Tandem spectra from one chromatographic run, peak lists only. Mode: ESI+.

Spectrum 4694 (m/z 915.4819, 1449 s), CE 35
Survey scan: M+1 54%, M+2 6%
513.3065 [0.051] 669.4350 [0.049] 687.4741 [0.178] 723.4536 [0.079] 741.4650 [0.371] 759.4750 [0.232] 855.4466 [0.062] 897.5353 [1.000] 898.6031 [0.082]

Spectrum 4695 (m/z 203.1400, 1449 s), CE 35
131.9714 [1.000] 156.9715 [0.477] 184.9581 [0.517]

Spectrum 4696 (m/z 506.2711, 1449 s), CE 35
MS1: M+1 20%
290.2032 [0.120] 307.2335 [0.436] 308.3132 [0.226] 321.2434 [0.148] 325.2790 [0.298] 338.2043 [0.319] 343.2796 [1.000] 414.0226 [0.104] 418.3095 [0.086] 471.3901 [0.062]
472.3966 [0.078] 487.2657 [0.117] 488.3266 [0.355] 489.2993 [0.598]

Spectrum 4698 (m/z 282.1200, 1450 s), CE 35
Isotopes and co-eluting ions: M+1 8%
135.9741 [1.000]

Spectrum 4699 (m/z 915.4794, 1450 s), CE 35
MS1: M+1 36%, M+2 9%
513.3225 [0.051] 531.3783 [0.042] 687.5694 [0.214] 723.4373 [0.100] 741.4690 [0.434] 759.4975 [0.238] 855.5515 [0.055] 897.5774 [1.000] 898.5440 [0.086]

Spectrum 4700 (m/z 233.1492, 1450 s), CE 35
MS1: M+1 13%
73.9587 [0.044] 132.0036 [0.122] 187.1863 [0.464] 215.1365 [1.000]

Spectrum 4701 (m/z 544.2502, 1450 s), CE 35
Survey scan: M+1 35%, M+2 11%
244.2286 [0.056] 248.1259 [0.066] 249.1576 [0.129] 266.1518 [0.373] 313.2247 [0.086] 331.2792 [0.079] 389.2642 [0.071] 411.2529 [0.343] 429.2198 [1.000] 509.3307 [0.080]
525.5478 [0.137] 526.3351 [0.283] 527.2862 [0.070] 535.1777 [0.063]

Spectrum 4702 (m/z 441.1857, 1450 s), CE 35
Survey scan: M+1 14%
227.1872 [0.049] 244.1751 [1.000] 284.1079 [0.052] 341.3194 [0.153] 370.2893 [0.049] 380.3772 [0.065] 422.3810 [0.276] 423.3859 [0.186] 431.7648 [0.266]

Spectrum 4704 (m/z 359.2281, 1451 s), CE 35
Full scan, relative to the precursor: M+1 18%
128.9715 [0.079] 130.0259 [0.250] 146.9794 [1.000] 211.0266 [0.173] 212.2412 [0.065] 213.0553 [0.092] 226.9910 [0.218] 231.1954 [0.042] 242.0900 [0.111] 245.2710 [0.282]
246.1206 [0.101] 341.2447 [0.112] 342.2578 [0.063] 352.8344 [0.078]

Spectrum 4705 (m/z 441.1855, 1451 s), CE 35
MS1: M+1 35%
244.1105 [1.000] 284.1746 [0.109] 312.3017 [0.058] 331.1805 [0.040] 341.3237 [0.118] 375.3411 [0.054] 397.0039 [0.042] 422.3161 [0.266] 423.3462 [0.195] 431.4955 [0.156]
432.4028 [0.077]

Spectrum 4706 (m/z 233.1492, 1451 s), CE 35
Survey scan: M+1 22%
73.9721 [0.053] 132.0231 [0.138] 187.0819 [0.472] 215.1326 [1.000]

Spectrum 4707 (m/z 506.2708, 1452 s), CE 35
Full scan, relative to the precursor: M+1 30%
290.2202 [0.101] 307.2057 [0.441] 308.2180 [0.251] 321.2987 [0.125] 325.2335 [0.323] 326.2433 [0.081] 338.2418 [0.357] 343.2509 [1.000] 414.0459 [0.139] 418.3640 [0.093]
487.4285 [0.118] 488.3232 [0.418] 489.2794 [0.554] 497.0234 [0.109]

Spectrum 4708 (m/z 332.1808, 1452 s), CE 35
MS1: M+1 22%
147.8884 [0.542] 156.2022 [0.071] 157.0761 [0.131] 185.0276 [1.000] 199.1729 [0.067] 213.0850 [0.121] 215.1590 [0.062] 227.0104 [0.189] 308.8446 [0.063] 313.9893 [0.312]
320.3311 [0.079] 322.6817 [0.109] 323.3463 [0.162] 325.7339 [0.077]

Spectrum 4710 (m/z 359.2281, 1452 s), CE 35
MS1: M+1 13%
128.9654 [0.050] 130.0335 [0.158] 146.9258 [1.000] 182.9800 [0.045] 211.0560 [0.152] 212.9671 [0.087] 227.0138 [0.109] 231.0287 [0.044] 242.2029 [0.055] 245.0817 [0.297]
246.2347 [0.080] 341.1683 [0.155] 343.3872 [0.097] 344.0716 [0.046]

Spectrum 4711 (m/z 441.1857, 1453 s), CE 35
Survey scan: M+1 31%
244.1924 [1.000] 341.1077 [0.118] 379.8052 [0.041] 380.4445 [0.115] 383.2055 [0.050] 422.3984 [0.332] 423.2455 [0.182] 431.5088 [0.130]

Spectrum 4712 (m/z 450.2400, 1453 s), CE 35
157.1047 [0.135] 226.0288 [0.063] 240.0815 [0.063] 253.1615 [0.068] 268.2522 [0.133] 276.1843 [0.092] 285.2038 [0.449] 286.2549 [0.096] 303.3061 [0.354] 317.0981 [0.110]
431.3258 [0.071] 432.4033 [0.181] 433.3044 [1.000] 440.3538 [0.086]

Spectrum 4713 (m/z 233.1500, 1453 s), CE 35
73.9453 [0.041] 131.9498 [0.153] 187.1007 [0.509] 215.0363 [1.000]

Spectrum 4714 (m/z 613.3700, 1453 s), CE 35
237.2101 [0.051] 255.1684 [0.079] 342.2738 [0.093] 383.3790 [0.084] 394.2166 [0.228] 411.3135 [1.000] 498.2927 [0.216] 508.4496 [0.094] 526.4110 [0.154] 551.5751 [0.101]
594.4276 [0.065] 595.4011 [0.529] 596.3570 [0.105] 604.2204 [0.057]

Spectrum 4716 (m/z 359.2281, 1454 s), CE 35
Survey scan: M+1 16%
129.0401 [0.062] 130.0387 [0.261] 146.9841 [1.000] 211.0630 [0.123] 213.0616 [0.055] 227.1221 [0.060] 231.1106 [0.045] 242.2707 [0.070] 245.1451 [0.275] 246.2679 [0.065]
341.1864 [0.102] 342.2064 [0.046] 350.3406 [0.066]

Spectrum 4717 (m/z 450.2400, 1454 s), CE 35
157.0616 [0.141] 235.2293 [0.069] 268.2263 [0.139] 276.0865 [0.078] 277.1423 [0.069] 285.1815 [0.375] 286.2148 [0.090] 303.2844 [0.419] 317.1426 [0.079] 414.3109 [0.102]
431.3798 [0.069] 432.3434 [0.148] 433.3441 [1.000] 441.0101 [0.129]

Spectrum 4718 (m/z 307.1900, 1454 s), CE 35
156.0643 [1.000] 203.1616 [0.046] 227.1395 [0.145] 229.9755 [0.051] 237.1849 [0.113] 255.1172 [0.152] 281.0854 [0.110] 284.2393 [0.058] 285.1000 [0.052] 285.9260 [0.042]
290.3450 [0.071] 297.3503 [0.050] 300.3746 [0.658] 301.0419 [0.044]

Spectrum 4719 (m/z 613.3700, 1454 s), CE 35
255.2369 [0.080] 342.3453 [0.074] 369.3617 [0.050] 383.4120 [0.084] 394.1947 [0.275] 411.2769 [1.000] 498.4525 [0.153] 508.4058 [0.113] 526.5056 [0.126] 551.5889 [0.088]
594.2552 [0.041] 595.4286 [0.610] 596.3694 [0.077]

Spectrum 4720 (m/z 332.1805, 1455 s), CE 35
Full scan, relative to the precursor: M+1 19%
119.9593 [0.116] 148.0319 [0.370] 155.0019 [0.113] 156.9555 [0.211] 185.0024 [1.000] 227.0977 [0.179] 242.9534 [0.163] 263.2419 [0.136] 275.9595 [0.117] 313.1705 [0.231]
314.2961 [0.403] 316.8370 [0.128] 322.9600 [0.610] 326.2797 [0.225]

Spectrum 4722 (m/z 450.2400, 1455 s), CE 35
157.0074 [0.145] 240.2284 [0.060] 268.1045 [0.118] 276.1783 [0.078] 285.2273 [0.399] 286.2352 [0.092] 303.2202 [0.387] 317.2280 [0.100] 414.2797 [0.086] 416.3454 [0.075]
431.2754 [0.104] 432.3408 [0.143] 433.3219 [1.000] 440.5219 [0.154]

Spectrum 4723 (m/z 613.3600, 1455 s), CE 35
227.1651 [0.054] 237.1705 [0.063] 255.2507 [0.081] 342.3802 [0.097] 383.3080 [0.084] 394.4167 [0.223] 411.3262 [1.000] 498.2856 [0.229] 508.4815 [0.111] 526.4047 [0.198]
551.4398 [0.172] 594.2588 [0.060] 595.3829 [0.638] 596.4077 [0.121]

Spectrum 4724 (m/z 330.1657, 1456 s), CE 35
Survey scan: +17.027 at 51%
147.8203 [0.898] 185.0784 [0.945] 187.1215 [0.116] 215.1008 [0.139] 227.2014 [0.324] 265.1119 [0.115] 274.2555 [0.456] 278.3132 [0.213] 296.1270 [0.113] 310.2393 [0.118]
314.0037 [1.000] 314.9243 [0.213] 323.1826 [0.643] 325.8544 [0.547]

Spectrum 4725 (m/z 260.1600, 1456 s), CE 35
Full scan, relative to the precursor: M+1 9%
85.9010 [0.045] 146.9790 [0.130] 170.9978 [1.000] 215.1160 [0.220] 230.9082 [0.055] 231.9901 [0.056] 242.0883 [0.119] 243.1261 [0.137] 250.9606 [0.087]

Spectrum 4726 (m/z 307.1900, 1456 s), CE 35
156.0942 [1.000] 157.1599 [0.053] 227.1988 [0.139] 237.1305 [0.156] 255.1594 [0.156] 275.9527 [0.060] 277.2672 [0.072] 290.2772 [0.123] 291.2375 [0.089] 294.7823 [0.110]
298.2565 [0.658] 299.2808 [0.071] 300.3259 [0.442] 301.1430 [0.070]

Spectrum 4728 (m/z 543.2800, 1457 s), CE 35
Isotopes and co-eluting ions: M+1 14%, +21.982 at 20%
199.0216 [0.123] 231.1088 [0.323] 244.1618 [0.067] 313.1007 [1.000] 327.1820 [0.208] 328.1165 [0.102] 331.2999 [0.084] 345.2031 [0.897] 372.1158 [0.050] 410.2077 [0.049]
455.1884 [0.172] 524.2854 [0.069] 525.3358 [0.257] 526.2475 [0.200]

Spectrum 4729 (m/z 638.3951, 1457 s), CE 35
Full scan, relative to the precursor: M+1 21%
255.2031 [0.052] 266.2697 [0.077] 283.1766 [0.109] 380.2653 [0.593] 406.3310 [0.152] 411.2438 [0.248] 422.4465 [0.154] 423.4019 [1.000] 440.3380 [0.872] 533.3657 [0.110]
619.7271 [0.064] 620.4453 [0.315] 621.3884 [0.255] 629.0813 [0.062]

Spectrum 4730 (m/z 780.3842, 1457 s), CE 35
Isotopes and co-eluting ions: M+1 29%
419.2745 [0.065] 437.2321 [1.000] 536.4020 [0.070] 554.2966 [0.104] 616.3245 [0.044] 647.4877 [0.041] 675.2540 [0.113] 744.4082 [0.100] 761.8070 [0.048] 762.4461 [0.397]
763.3128 [0.051]

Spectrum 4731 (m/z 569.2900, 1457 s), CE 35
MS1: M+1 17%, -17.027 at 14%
226.0887 [0.077] 356.2224 [0.053] 373.2936 [0.745] 422.2201 [0.165] 470.2922 [1.000] 550.4586 [0.055] 551.2663 [0.110] 552.2917 [0.077] 559.5300 [0.048]

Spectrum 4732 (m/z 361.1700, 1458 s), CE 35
147.0330 [0.194] 148.0081 [0.102] 195.0493 [0.066] 213.0876 [0.067] 230.0622 [0.190] 241.9881 [0.075] 246.0422 [0.137] 297.1693 [0.441] 315.1006 [0.119] 325.1861 [0.627]
342.1786 [0.155] 343.1632 [1.000] 344.2753 [0.049] 351.6753 [0.056]

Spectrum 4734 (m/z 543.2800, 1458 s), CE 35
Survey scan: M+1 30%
199.0193 [0.139] 231.1048 [0.331] 313.1728 [0.987] 327.1016 [0.218] 328.1218 [0.107] 331.2671 [0.056] 345.1374 [1.000] 410.0887 [0.045] 455.1647 [0.161] 524.3447 [0.048]
525.3234 [0.183] 526.3345 [0.241]

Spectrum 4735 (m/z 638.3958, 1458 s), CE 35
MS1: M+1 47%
235.1702 [0.064] 266.2901 [0.067] 283.1635 [0.164] 380.3190 [0.694] 406.3317 [0.138] 411.3187 [0.320] 423.4371 [1.000] 440.4115 [0.922] 533.3055 [0.151] 588.4755 [0.057]
604.5465 [0.067] 619.6318 [0.094] 620.4149 [0.410] 621.3972 [0.375]

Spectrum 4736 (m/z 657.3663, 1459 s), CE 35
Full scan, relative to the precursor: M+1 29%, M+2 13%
373.3209 [0.119] 424.2839 [0.258] 470.3177 [0.459] 487.3749 [0.159] 510.5092 [0.113] 538.3675 [0.426] 551.3002 [0.123] 556.4630 [0.469] 558.3520 [0.110] 595.4335 [1.000]
613.5482 [0.103] 638.8173 [0.130] 639.4770 [0.495] 640.4390 [0.655]

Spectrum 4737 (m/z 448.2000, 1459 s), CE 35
246.1252 [0.063] 247.1908 [0.069] 270.1144 [0.123] 288.2129 [0.306] 297.9952 [0.133] 299.1924 [0.043] 300.1083 [0.054] 301.1481 [0.050] 316.0630 [1.000] 412.2883 [0.099]
413.1655 [0.158] 429.3475 [0.181] 430.2747 [0.276] 431.3132 [0.403]

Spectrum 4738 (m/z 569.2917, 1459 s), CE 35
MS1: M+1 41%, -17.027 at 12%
226.0398 [0.097] 356.2982 [0.051] 373.2943 [0.734] 422.2717 [0.155] 470.2932 [1.000] 550.5432 [0.073] 551.4207 [0.176] 552.3834 [0.084] 559.6069 [0.124]

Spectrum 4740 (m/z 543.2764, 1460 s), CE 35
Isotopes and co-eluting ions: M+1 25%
199.0574 [0.095] 231.1625 [0.297] 311.1779 [0.051] 313.2302 [1.000] 327.2094 [0.223] 328.1682 [0.081] 331.2614 [0.049] 345.1809 [0.880] 410.2936 [0.052] 455.3412 [0.135]
524.3720 [0.041] 525.3720 [0.133] 526.3528 [0.203]

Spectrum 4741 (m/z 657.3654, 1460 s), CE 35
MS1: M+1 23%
424.2965 [0.195] 452.2999 [0.093] 470.4056 [0.404] 487.3802 [0.195] 510.3963 [0.086] 538.3687 [0.374] 551.4030 [0.082] 556.4315 [0.364] 557.3734 [0.121] 595.4711 [1.000]
613.4988 [0.109] 638.5922 [0.109] 639.4239 [0.399] 640.4525 [0.565]

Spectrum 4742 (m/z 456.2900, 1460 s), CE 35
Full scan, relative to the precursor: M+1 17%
157.0073 [0.179] 187.0162 [0.216] 211.0761 [0.058] 225.1122 [0.834] 242.2292 [0.455] 244.1497 [0.108] 253.0827 [0.827] 270.2412 [0.799] 288.2653 [0.046] 300.1933 [0.153]
385.4017 [0.731] 438.3163 [0.193] 439.3842 [1.000] 446.9981 [0.197]

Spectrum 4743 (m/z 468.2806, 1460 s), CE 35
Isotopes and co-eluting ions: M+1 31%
256.1226 [0.042] 270.1474 [1.000] 276.1994 [0.049] 349.1311 [0.040] 355.3367 [0.044] 394.1950 [0.050] 422.1728 [0.051] 432.3592 [0.045] 450.2717 [0.454] 456.4107 [0.051]
458.9785 [0.153] 459.8081 [0.079] 462.5192 [0.077]

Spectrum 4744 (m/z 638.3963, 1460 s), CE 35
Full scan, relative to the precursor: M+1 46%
235.1397 [0.091] 253.1552 [0.083] 283.2229 [0.112] 380.2443 [0.662] 393.3107 [0.110] 406.3153 [0.118] 411.2973 [0.386] 422.3570 [0.142] 423.3683 [1.000] 440.3645 [0.790]
533.3594 [0.256] 603.3972 [0.089] 620.3597 [0.591] 621.3746 [0.325]

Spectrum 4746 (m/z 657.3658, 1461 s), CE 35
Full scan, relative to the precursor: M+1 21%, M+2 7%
373.3975 [0.071] 424.3387 [0.208] 453.3666 [0.068] 460.3112 [0.069] 470.2933 [0.448] 487.4807 [0.241] 510.4548 [0.094] 538.4050 [0.356] 556.4738 [0.400] 557.4009 [0.085]
595.4526 [1.000] 613.5131 [0.133] 639.3403 [0.549] 640.4567 [0.557]

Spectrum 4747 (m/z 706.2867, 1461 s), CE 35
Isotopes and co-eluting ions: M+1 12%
313.1911 [0.063] 426.9700 [0.057] 448.2438 [0.252] 484.2543 [0.272] 502.1695 [0.087] 525.2904 [0.066] 543.3619 [0.077] 553.2241 [0.448] 571.2475 [0.743] 589.2101 [0.342]
652.2838 [0.230] 670.2867 [1.000] 687.4952 [0.146] 688.3614 [0.629]

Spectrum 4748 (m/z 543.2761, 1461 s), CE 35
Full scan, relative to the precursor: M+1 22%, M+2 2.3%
199.0128 [0.128] 231.1029 [0.318] 266.1957 [0.098] 313.1804 [1.000] 314.2051 [0.116] 327.1384 [0.188] 328.1414 [0.121] 345.1434 [0.879] 346.2468 [0.111] 411.2762 [0.086]
429.2487 [0.269] 455.2087 [0.114] 525.3822 [0.110] 526.3011 [0.335]

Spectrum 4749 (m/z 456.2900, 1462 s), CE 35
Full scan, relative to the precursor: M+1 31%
157.1085 [0.166] 187.1335 [0.225] 211.2209 [0.060] 225.2723 [0.935] 242.1506 [0.440] 244.1761 [0.100] 253.1301 [0.770] 270.1729 [0.781] 300.2316 [0.144] 350.2548 [0.055]
367.4149 [0.088] 385.3600 [0.902] 438.3342 [0.153] 439.3582 [1.000]

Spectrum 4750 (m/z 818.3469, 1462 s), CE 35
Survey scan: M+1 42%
414.2982 [0.280] 520.2891 [0.301] 535.3169 [0.385] 552.3375 [0.314] 553.2264 [0.575] 570.3237 [0.588] 571.3606 [0.426] 588.3885 [0.642] 648.2842 [0.441] 705.4359 [0.202]
782.4102 [0.498] 799.5987 [0.191] 800.3843 [1.000] 801.4318 [0.192]

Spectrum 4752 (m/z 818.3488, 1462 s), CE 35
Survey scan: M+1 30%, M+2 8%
414.2971 [0.254] 466.3490 [0.207] 484.2133 [0.195] 520.1997 [0.261] 535.2510 [0.346] 552.4370 [0.295] 553.3295 [0.548] 570.3487 [0.708] 571.3536 [0.365] 588.3680 [0.611]
648.4308 [0.416] 782.5593 [0.309] 800.2924 [1.000] 801.3152 [0.235]

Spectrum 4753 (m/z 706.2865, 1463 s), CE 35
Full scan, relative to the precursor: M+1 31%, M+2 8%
424.1799 [0.055] 448.2090 [0.214] 466.2106 [0.097] 484.2372 [0.270] 502.3034 [0.104] 525.1417 [0.056] 543.2133 [0.077] 553.1934 [0.458] 571.2040 [0.752] 589.2297 [0.343]
652.2386 [0.168] 670.3231 [1.000] 687.4793 [0.094] 688.3318 [0.634]

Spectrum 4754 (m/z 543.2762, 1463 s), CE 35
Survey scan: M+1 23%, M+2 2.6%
199.0319 [0.114] 231.0756 [0.359] 266.2149 [0.082] 313.1756 [1.000] 314.1467 [0.162] 327.2230 [0.205] 328.1710 [0.119] 345.1655 [0.974] 346.1927 [0.121] 411.3170 [0.077]
429.2125 [0.205] 455.2410 [0.102] 525.3864 [0.107] 526.3096 [0.265]

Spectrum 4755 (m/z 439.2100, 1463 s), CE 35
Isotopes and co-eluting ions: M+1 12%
244.1117 [0.168] 263.1615 [0.046] 331.2894 [0.050] 352.1704 [0.060] 357.0145 [0.137] 365.9569 [0.245] 373.2440 [0.050] 374.4087 [0.052] 391.1940 [0.099] 413.4938 [0.054]
430.4646 [1.000] 431.4050 [0.055]

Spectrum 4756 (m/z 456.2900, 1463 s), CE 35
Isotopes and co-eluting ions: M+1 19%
157.0486 [0.183] 187.0320 [0.212] 225.2306 [0.977] 242.2925 [0.467] 244.2648 [0.085] 253.1622 [0.705] 270.2570 [0.908] 288.3424 [0.072] 300.1888 [0.169] 367.3579 [0.073]
385.2748 [0.869] 438.2787 [0.176] 439.3990 [1.000] 446.6820 [0.112]

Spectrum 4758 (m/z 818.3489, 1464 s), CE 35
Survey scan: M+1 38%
414.2635 [0.245] 455.3235 [0.178] 520.3689 [0.234] 535.2943 [0.318] 536.3232 [0.163] 552.3351 [0.263] 553.3395 [0.510] 570.3155 [0.455] 571.3432 [0.311] 588.4138 [0.541]
648.2681 [0.417] 782.2958 [0.571] 800.3138 [1.000] 801.4265 [0.197]

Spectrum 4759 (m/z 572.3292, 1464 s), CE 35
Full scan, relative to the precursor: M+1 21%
253.1596 [0.631] 270.1974 [0.736] 285.2463 [0.144] 303.1442 [0.286] 372.3087 [0.101] 379.4628 [0.105] 389.3297 [0.185] 390.2928 [0.269] 407.2797 [1.000] 425.2675 [0.183]
537.1298 [0.206] 553.2991 [0.097] 554.4014 [0.708] 555.4699 [0.761]

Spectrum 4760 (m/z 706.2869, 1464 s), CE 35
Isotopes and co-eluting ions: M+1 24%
313.2184 [0.065] 430.2260 [0.057] 448.1987 [0.246] 466.2179 [0.082] 484.1843 [0.211] 502.1870 [0.073] 543.2793 [0.067] 553.3198 [0.440] 571.2808 [0.689] 589.3000 [0.339]
652.2503 [0.196] 670.3079 [1.000] 687.4058 [0.094] 688.3270 [0.617]

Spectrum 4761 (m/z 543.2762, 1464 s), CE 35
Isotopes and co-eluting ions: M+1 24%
198.9794 [0.133] 231.0914 [0.299] 266.1749 [0.063] 313.1340 [1.000] 314.2510 [0.179] 327.1592 [0.225] 328.1989 [0.108] 345.1523 [0.888] 346.1644 [0.132] 429.2735 [0.163]
455.1710 [0.136] 525.5191 [0.110] 526.3174 [0.206] 527.2967 [0.062]

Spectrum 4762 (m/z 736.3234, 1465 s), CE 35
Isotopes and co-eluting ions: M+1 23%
441.3298 [0.103] 459.2788 [1.000] 503.3246 [0.089] 557.2966 [0.264] 574.2270 [0.468] 614.2939 [0.120] 631.3141 [0.256] 718.3062 [0.660] 719.4230 [0.078]

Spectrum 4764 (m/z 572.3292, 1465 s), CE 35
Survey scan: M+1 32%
253.1678 [0.563] 270.1849 [0.809] 285.2399 [0.140] 303.2457 [0.389] 372.3301 [0.135] 373.2828 [0.094] 379.2916 [0.097] 389.3096 [0.211] 390.2985 [0.316] 407.2792 [1.000]
425.4078 [0.287] 537.3629 [0.272] 554.3998 [0.587] 555.4637 [0.848]

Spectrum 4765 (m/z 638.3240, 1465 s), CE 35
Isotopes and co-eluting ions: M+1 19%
235.1103 [0.279] 253.1086 [0.234] 324.1669 [0.147] 380.2906 [0.428] 393.3037 [0.256] 411.2281 [1.000] 422.3284 [0.131] 423.3921 [0.727] 440.3375 [0.603] 462.1795 [0.142]
533.2957 [0.603] 619.4622 [0.170] 620.3951 [0.934] 621.3979 [0.604]

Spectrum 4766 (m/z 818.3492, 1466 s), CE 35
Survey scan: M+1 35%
414.2584 [0.332] 484.1855 [0.250] 520.2363 [0.287] 535.3059 [0.361] 536.2127 [0.238] 552.2863 [0.324] 553.2458 [0.559] 570.2916 [0.646] 571.2415 [0.575] 588.2737 [0.693]
648.3126 [0.403] 782.3778 [0.452] 800.3102 [1.000] 801.3295 [0.586]

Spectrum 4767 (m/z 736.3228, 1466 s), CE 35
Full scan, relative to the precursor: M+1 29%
226.0739 [0.042] 441.2533 [0.096] 459.3185 [1.000] 503.2179 [0.104] 557.2556 [0.346] 573.7562 [0.075] 574.4227 [0.371] 614.4268 [0.111] 631.4321 [0.287] 718.3125 [0.557]
719.3336 [0.085]

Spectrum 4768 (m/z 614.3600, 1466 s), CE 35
225.1851 [0.114] 253.1110 [0.141] 270.2316 [0.104] 394.3188 [0.120] 411.3612 [0.471] 412.4412 [0.107] 495.4335 [0.179] 513.4037 [0.250] 535.3727 [0.122] 552.3888 [1.000]
570.4079 [0.201] 595.4219 [0.294] 596.4000 [0.555] 597.4066 [0.779]

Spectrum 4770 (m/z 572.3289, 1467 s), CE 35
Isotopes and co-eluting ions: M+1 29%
251.9999 [0.087] 253.2297 [0.532] 270.2785 [0.610] 285.2636 [0.118] 297.1600 [0.090] 303.2405 [0.331] 372.3227 [0.137] 389.3590 [0.157] 390.2606 [0.240] 407.3789 [1.000]
425.3364 [0.196] 537.3504 [0.200] 554.4098 [0.328] 555.3647 [0.553]

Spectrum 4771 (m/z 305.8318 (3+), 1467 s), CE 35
228.9908 [0.055] 299.9096 [0.043] 335.6026 [0.051] 344.3886 [0.447] 393.0277 [0.057] 401.9341 [1.000]

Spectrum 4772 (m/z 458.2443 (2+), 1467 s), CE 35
335.5206 [0.358] 336.4236 [0.066] 344.3823 [1.000] 411.3616 [0.048] 428.3682 [0.083] 449.5689 [0.111]

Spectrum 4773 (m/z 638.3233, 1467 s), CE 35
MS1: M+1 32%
235.0945 [0.265] 253.1143 [0.225] 324.1840 [0.137] 380.3026 [0.277] 393.1970 [0.233] 411.3027 [1.000] 423.4120 [0.500] 440.3730 [0.397] 462.4114 [0.111] 516.3444 [0.099]
533.3162 [0.552] 603.3438 [0.106] 620.3362 [0.780] 621.3229 [0.505]

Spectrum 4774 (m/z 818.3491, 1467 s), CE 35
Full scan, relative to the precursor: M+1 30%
414.2513 [0.436] 484.2228 [0.284] 520.3283 [0.415] 535.2446 [0.445] 552.4090 [0.515] 553.2575 [0.772] 570.2339 [0.736] 571.2847 [0.763] 588.2632 [1.000] 648.3023 [0.560]
782.3181 [0.563] 783.3700 [0.355] 800.3950 [0.958] 801.3368 [0.770]

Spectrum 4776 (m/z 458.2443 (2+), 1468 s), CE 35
335.5207 [0.287] 344.3636 [1.000] 428.3006 [0.068] 440.4710 [0.045] 449.7076 [0.123] 741.4503 [0.058]

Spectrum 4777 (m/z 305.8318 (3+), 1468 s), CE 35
229.0684 [0.055] 335.6115 [0.054] 344.3894 [0.485] 393.0459 [0.059] 401.9121 [1.000]

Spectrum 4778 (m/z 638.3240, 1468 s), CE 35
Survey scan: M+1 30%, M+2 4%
235.1698 [0.250] 253.1746 [0.240] 324.2586 [0.133] 380.3577 [0.367] 393.3568 [0.292] 411.2540 [1.000] 423.4213 [0.468] 440.3214 [0.349] 462.2349 [0.084] 516.4966 [0.102]
533.3484 [0.528] 619.7533 [0.166] 620.4202 [0.688] 621.4311 [0.566]

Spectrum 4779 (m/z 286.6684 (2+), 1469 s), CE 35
120.0536 [0.329] 166.0923 [0.389] 263.6738 [0.085] 269.3362 [0.178] 270.1930 [0.114] 277.8956 [0.215] 303.2467 [0.108] 389.3590 [0.096] 390.3374 [0.112] 407.2814 [1.000]
408.4375 [0.176] 425.3394 [0.511] 426.3598 [0.072] 459.3388 [0.179]

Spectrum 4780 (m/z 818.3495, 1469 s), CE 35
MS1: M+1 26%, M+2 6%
414.2285 [0.389] 520.1196 [0.369] 535.2944 [0.384] 536.2261 [0.292] 552.3282 [0.358] 553.2710 [0.808] 570.3100 [0.684] 571.3474 [0.591] 588.3438 [0.842] 648.3015 [0.525]
782.4099 [0.604] 783.4561 [0.317] 800.4234 [1.000] 801.3817 [0.652]

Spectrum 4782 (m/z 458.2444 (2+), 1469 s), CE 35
335.2986 [0.164] 335.9262 [0.211] 344.3671 [1.000] 411.3552 [0.043] 428.3688 [0.077] 449.1667 [0.049] 450.0091 [0.082] 741.4139 [0.043]

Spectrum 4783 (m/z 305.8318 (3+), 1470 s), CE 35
229.0608 [0.058] 335.6456 [0.051] 344.4144 [0.513] 393.1643 [0.065] 401.9497 [1.000]

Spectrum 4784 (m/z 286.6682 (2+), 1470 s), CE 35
119.9823 [0.265] 166.0871 [0.348] 169.0469 [0.100] 269.2283 [0.165] 270.2233 [0.126] 277.9265 [0.308] 303.2008 [0.098] 389.4529 [0.096] 390.3223 [0.105] 407.3008 [1.000]
408.4278 [0.195] 425.3233 [0.572] 426.3499 [0.106] 459.3424 [0.223]

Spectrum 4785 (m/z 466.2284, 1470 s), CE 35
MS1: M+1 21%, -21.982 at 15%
147.0086 [0.078] 170.0304 [0.166] 186.1620 [0.043] 187.0227 [0.212] 204.0964 [1.000] 235.2238 [0.087] 263.1146 [0.264] 303.1873 [0.048] 320.2883 [0.098] 431.3180 [0.181]
448.1859 [0.958] 449.3254 [0.079] 456.6916 [0.154] 457.5484 [0.099]

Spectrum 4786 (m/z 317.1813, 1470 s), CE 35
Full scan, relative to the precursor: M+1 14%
204.1270 [0.059] 228.0461 [1.000] 282.0980 [0.065] 299.1781 [0.258] 300.0730 [0.547]

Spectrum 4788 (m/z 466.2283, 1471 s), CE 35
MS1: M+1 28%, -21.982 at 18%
147.0074 [0.056] 170.0710 [0.185] 187.0923 [0.251] 204.0944 [1.000] 235.1266 [0.097] 263.0668 [0.249] 303.2333 [0.048] 320.1551 [0.116] 431.3899 [0.206] 448.2359 [0.869]
449.3337 [0.084] 456.7095 [0.138]

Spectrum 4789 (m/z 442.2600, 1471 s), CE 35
244.1213 [1.000] 276.0371 [0.079]

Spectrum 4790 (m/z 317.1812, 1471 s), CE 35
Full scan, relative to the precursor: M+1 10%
204.0469 [0.049] 211.0884 [0.044] 228.0684 [1.000] 282.1645 [0.051] 299.1537 [0.243] 300.1545 [0.467]

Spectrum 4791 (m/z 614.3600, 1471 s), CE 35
225.1975 [0.151] 253.1030 [0.144] 270.2567 [0.092] 345.2684 [0.058] 411.3291 [0.096] 458.4547 [0.161] 495.3917 [0.150] 513.5040 [0.325] 535.4501 [0.135] 552.4562 [1.000]
570.3665 [0.180] 595.6191 [0.095] 596.5360 [0.456] 597.4183 [0.642]

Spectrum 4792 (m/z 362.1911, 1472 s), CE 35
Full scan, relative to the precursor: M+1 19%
215.0597 [0.041] 230.0860 [0.049] 243.1231 [0.708] 297.1883 [0.120] 298.1670 [0.040] 325.0587 [0.121] 326.1142 [0.066] 343.1661 [0.281] 344.1838 [1.000]

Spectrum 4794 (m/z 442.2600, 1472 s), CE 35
244.1461 [1.000] 276.0255 [0.106]

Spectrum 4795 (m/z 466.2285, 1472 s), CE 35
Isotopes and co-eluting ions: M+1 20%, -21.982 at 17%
146.9963 [0.071] 169.9857 [0.231] 186.2299 [0.052] 187.0660 [0.242] 204.0336 [1.000] 235.1323 [0.097] 263.1011 [0.227] 320.1281 [0.154] 431.3421 [0.169] 448.2286 [0.891]
449.2539 [0.123] 456.9771 [0.158]

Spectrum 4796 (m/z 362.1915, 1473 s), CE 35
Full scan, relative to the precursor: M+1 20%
215.0690 [0.053] 243.1287 [0.857] 297.1718 [0.048] 325.1258 [0.080] 343.1828 [0.159] 344.2166 [1.000]

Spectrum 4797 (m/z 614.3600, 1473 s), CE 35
225.2127 [0.125] 253.2460 [0.089] 270.2086 [0.108] 345.2743 [0.112] 438.4711 [0.070] 458.2563 [0.138] 495.3935 [0.162] 513.4260 [0.354] 535.5172 [0.087] 552.4537 [1.000]
570.4708 [0.192] 595.3861 [0.115] 596.4593 [0.468] 597.4521 [0.790]

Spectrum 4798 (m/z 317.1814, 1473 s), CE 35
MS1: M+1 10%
211.1669 [0.046] 228.0573 [1.000] 294.7288 [0.040] 299.2890 [0.332] 300.1609 [0.485] 307.7525 [0.128]

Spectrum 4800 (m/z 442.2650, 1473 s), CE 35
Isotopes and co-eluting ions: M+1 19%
244.1302 [1.000] 276.0711 [0.080] 277.0598 [0.043]

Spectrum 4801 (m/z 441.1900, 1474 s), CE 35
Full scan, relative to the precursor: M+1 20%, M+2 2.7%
244.1632 [0.108] 276.1136 [1.000] 284.2332 [0.137] 341.2255 [0.095] 348.9415 [0.055] 380.3717 [0.121] 381.2678 [0.116] 412.9651 [0.057] 413.8743 [0.045] 422.3424 [0.429]
423.3868 [0.403] 424.2611 [0.069] 431.7159 [0.354] 432.9472 [0.076]

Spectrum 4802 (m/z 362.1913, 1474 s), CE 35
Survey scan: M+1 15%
243.0500 [0.836] 297.1351 [0.053] 325.1980 [0.051] 343.4263 [0.180] 344.2079 [1.000]

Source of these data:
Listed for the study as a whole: food metagenome, blank sample
Instrument: LTQ-FT (Thermo Fisher Scientific)
Sample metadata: organism: food metagenome; food: Natto
Title: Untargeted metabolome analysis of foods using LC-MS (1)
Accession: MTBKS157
